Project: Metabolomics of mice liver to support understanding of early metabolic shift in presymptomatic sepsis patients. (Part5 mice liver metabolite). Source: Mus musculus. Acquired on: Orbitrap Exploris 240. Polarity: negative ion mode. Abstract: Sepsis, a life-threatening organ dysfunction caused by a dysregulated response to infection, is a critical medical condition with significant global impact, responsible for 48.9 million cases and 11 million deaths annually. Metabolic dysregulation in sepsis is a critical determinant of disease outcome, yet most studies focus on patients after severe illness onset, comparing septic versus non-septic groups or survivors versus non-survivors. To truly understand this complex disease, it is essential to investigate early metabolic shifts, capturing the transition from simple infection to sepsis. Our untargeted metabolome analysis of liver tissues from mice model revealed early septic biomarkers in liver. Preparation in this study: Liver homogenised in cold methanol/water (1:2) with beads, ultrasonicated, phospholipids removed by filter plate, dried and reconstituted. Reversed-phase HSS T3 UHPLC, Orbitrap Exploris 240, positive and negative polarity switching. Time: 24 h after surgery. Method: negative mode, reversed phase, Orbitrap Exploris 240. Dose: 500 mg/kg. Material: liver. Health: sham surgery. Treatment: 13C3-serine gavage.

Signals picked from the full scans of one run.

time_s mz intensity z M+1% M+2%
43 226.900 7.1e4 - - -
43 145.881 6.7e4 - - -
43 171.879 4.3e4 - - -
44 153.912 1.8e5 - - -
44 209.834 1.5e5 - - -
44 315.864 1.0e5 - - -
48 129.867 1.6e5 - - -
48 223.902 1.3e5 - - -
48 238.875 1.3e5 - - -
48 133.907 1.2e5 - - -
48 91.912 9.9e4 - - -
48 123.878 9.1e4 - - -
49 116.928 2.0e5 - - -
49 163.847 1.8e5 - - -
49 189.870 1.4e5 - - -
49 293.885 8.3e4 - - -
49 197.808 6.0e4 - - -
49 165.844 5.4e4 - - -
49 257.819 4.5e4 - - -
51 255.822 4.6e4 - - -
51 187.874 2.0e5 - - -
51 123.902 1.8e5 - - -
51 213.873 9.7e4 - - -
51 169.907 8.3e4 - - -
51 155.910 8.0e4 - - -
51 265.890 7.5e4 - - -
51 242.887 6.7e4 - - -
51 85.947 4.9e4 - - -
51 230.843 4.3e4 - - -
51 283.856 4.1e4 - - -
51 216.872 3.9e4 - - -
52 161.850 1.7e5 - - -
52 102.934 8.0e4 - - -
52 148.879 7.9e4 - - -
52 275.918 7.1e4 - - -
52 173.926 5.9e4 - - -
52 141.912 5.4e4 - - -
52 210.879 5.0e4 - - -
52 240.872 4.2e4 - - -
52 195.907 4.1e4 - - -
53 228.846 5.5e4 - - -
54 235.932 3.8e4 - - -
54 170.941 2.9e5 - - -
54 239.903 2.6e5 - - -
54 256.955 1.3e5 - - -
54 196.941 1.3e5 - - -
54 138.907 1.0e5 - - -
54 207.976 9.4e4 - - -
54 210.885 8.1e4 - - -
54 215.926 7.1e4 - - -
54 193.877 6.8e4 - - -
54 275.880 6.6e4 - - -
54 258.916 6.3e4 - - -
54 205.936 6.2e4 - - -
54 212.882 6.2e4 - - -
54 145.941 4.9e4 - - -
54 270.866 4.7e4 - - -
54 342.871 4.2e4 - - -
54 343.870 3.9e4 - - -
54 136.984 3.8e4 - - -
54 155.897 3.8e4 - - -
55 170.871 2.5e5 - - -
55 344.866 2.5e5 1 14 -
55 199.899 2.3e5 - - -
55 128.878 1.7e5 - - -
55 172.868 1.6e5 - - -
55 334.838 1.6e5 1 17 41
55 154.947 1.6e5 - - -
55 187.861 1.5e5 - - -
55 326.830 1.2e5 - - -
55 257.914 1.1e5 - - -
55 164.836 1.1e5 - - -
55 183.848 1.0e5 - - -
55 197.890 9.4e4 - - -
55 153.900 9.2e4 - - -
55 248.887 8.4e4 - - -
55 308.864 7.9e4 - - -
55 189.858 7.8e4 - - -
55 246.965 7.6e4 - - -
55 238.858 6.7e4 - - -
55 163.929 6.1e4 - - -
55 92.920 6.1e4 - - -
55 207.919 5.8e4 - - -
55 149.887 5.6e4 - - -
55 285.909 5.5e4 - - -
55 138.860 5.5e4 - - -
55 209.927 4.8e4 - - -
55 328.827 4.7e4 - - -
55 141.868 4.4e4 - - -
55 339.838 4.4e4 - - -
55 316.801 4.0e4 - - -
55 203.906 3.9e4 - - -
55 297.827 3.8e4 - - -
55 240.855 3.8e4 - - -
55 151.897 3.8e4 - - -
55 267.848 3.7e4 - - -
56 188.908 3.8e4 - - -
56 231.871 1.0e5 - - -
57 185.845 5.9e4 - - -
57 265.851 5.3e4 - - -
